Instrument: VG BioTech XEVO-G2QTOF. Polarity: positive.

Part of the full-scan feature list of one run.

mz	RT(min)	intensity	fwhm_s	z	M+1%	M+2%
129.139	0.69	1.7e3	2	1	6	-
146.166	0.70	3.6e3	2	-	-	-
129.021	0.71	2.4e3	4	-	-	-
153.034	0.71	1.1e3	4	-	-	-
156.014	0.71	2.3e3	4	1	21	-
224.991	0.71	1.5e3	2	-	-	-
184.962	0.72	1.8e3	3	1	15	-
105.004	0.72	1.3e3	4	-	-	-
110.009	0.72	1.8e4	4	-	-	-
200.974	0.72	1.1e4	3	-	-	-
202.972	0.72	4.1e3	3	1	18	10
218.985	0.72	1.3e3	2	-	-	-
128.020	0.72	1.2e4	4	-	-	-
223.990	0.72	3.7e3	3	-	-	-
183.964	0.72	1.7e3	3	-	-	-
152.037	0.72	1.4e3	4	-	-	-
114.988	0.72	3.8e3	3	1	17	-
112.007	0.72	3.2e3	4	1	7	-
86.993	0.72	1.7e3	3	-	-	-
225.989	0.72	1.4e3	3	-	-	-
125.987	0.72	1.1e3	3	-	-	-
182.963	0.73	5.5e3	3	-	-	-
268.949	0.73	1.3e3	2	-	-	-
201.975	0.73	4.0e3	3	-	-	-
111.010	0.73	3.8e3	4	-	-	-
132.998	0.73	5.4e3	4	-	-	-
198.940	0.73	2.7e3	3	-	-	-
151.036	0.73	5.8e3	4	-	-	-
130.017	0.73	2.3e3	3	-	-	-
216.952	0.73	1.9e3	3	-	-	-
134.000	0.74	1.0e3	2	-	-	-
114.103	0.74	5.4e3	3	1	8	-
86.995	0.75	1.1e3	1	-	-	-
116.071	0.76	4.6e3	2	1	13	-
130.086	0.76	1.3e3	2	-	-	-
115.087	0.76	1.4e3	1	-	-	-
133.098	0.76	1.1e3	2	1	9	-
201.072	0.76	1.0e3	2	1	19	21
336.844	0.77	1.4e3	2	-	-	-
322.990	0.77	1.2e3	1	-	-	-
320.867	0.77	5.2e3	2	1	17	36
406.952	0.78	1.8e3	1	1	33	-
236.906	0.78	1.6e3	2	-	-	-
209.009	0.78	5.8e3	3	-	-	-
628.817	0.79	1.4e3	2	-	-	-
378.930	0.79	1.1e3	2	-	-	-
376.933	0.79	3.0e3	2	-	-	-
223.025	0.79	1.4e3	3	-	-	-
488.789	0.79	1.2e3	3	-	-	-
292.971	0.80	2.3e3	3	-	-	-
544.850	0.80	1.1e3	2	1	10	-
626.695	0.80	1.8e3	2	-	-	-
374.809	0.80	2.5e3	2	-	-	-
442.798	0.80	1.2e3	2	-	-	-
291.852	0.81	1.6e3	2	-	-	-
628.692	0.81	1.0e3	2	-	-	-
274.875	0.81	1.3e3	3	-	-	-
880.578	0.81	1.0e3	2	-	-	-
206.887	0.81	3.5e4	3	1	3	25
542.732	0.81	9.6e3	2	1	7	53
546.729	0.81	1.4e3	2	-	-	-
290.848	0.81	3.7e4	3	-	-	-
122.925	0.81	2.2e4	3	1	2	20
458.771	0.81	1.3e4	2	1	6	42
292.846	0.81	1.2e4	3	1	5	13
462.767	0.81	1.3e3	2	-	-	-
794.612	0.81	1.2e3	1	1	20	78
231.991	0.82	1.3e3	1	-	-	-
376.813	0.82	1.0e3	1	-	-	-
420.952	0.82	1.2e3	2	-	-	-
517.809	0.82	1.2e3	1	-	-	-
380.775	0.82	1.1e3	2	-	-	-
586.866	0.82	1.0e3	1	-	-	-
131.129	0.83	6.3e3	3	1	11	-
334.993	0.83	3.4e3	2	1	11	-
349.885	0.83	2.5e3	1	-	-	-
265.924	0.83	2.2e3	1	-	-	-
231.989	0.83	2.0e3	2	-	-	-
601.769	0.83	1.1e3	1	-	-	-
418.954	0.83	3.9e3	2	-	-	-
189.160	0.83	1.7e3	4	1	12	-
376.897	0.83	1.5e3	1	-	-	-
534.703	0.83	1.1e3	1	-	-	-
450.740	0.83	1.0e3	1	-	-	-
292.935	0.83	3.7e3	1	-	-	-
448.741	0.83	1.5e3	1	-	-	-
532.701	0.83	1.2e3	1	-	-	-
251.032	0.83	2.1e4	2	1	10	18
280.819	0.83	2.9e3	1	-	-	-
282.818	0.83	1.7e3	1	-	-	-
460.764	0.83	1.4e3	0	-	-	-
212.852	0.83	8.2e3	3	-	-	-
181.962	0.84	7.9e3	2	-	-	-
114.103	0.84	3.2e3	3	-	-	-
390.911	0.84	2.8e3	1	1	7	31
306.950	0.84	2.8e3	1	-	-	-
183.961	0.84	1.5e3	1	-	-	-
247.912	0.84	1.3e3	1	-	-	-
208.973	0.84	1.4e4	2	1	5	18
112.896	0.84	2.0e3	1	-	-	-
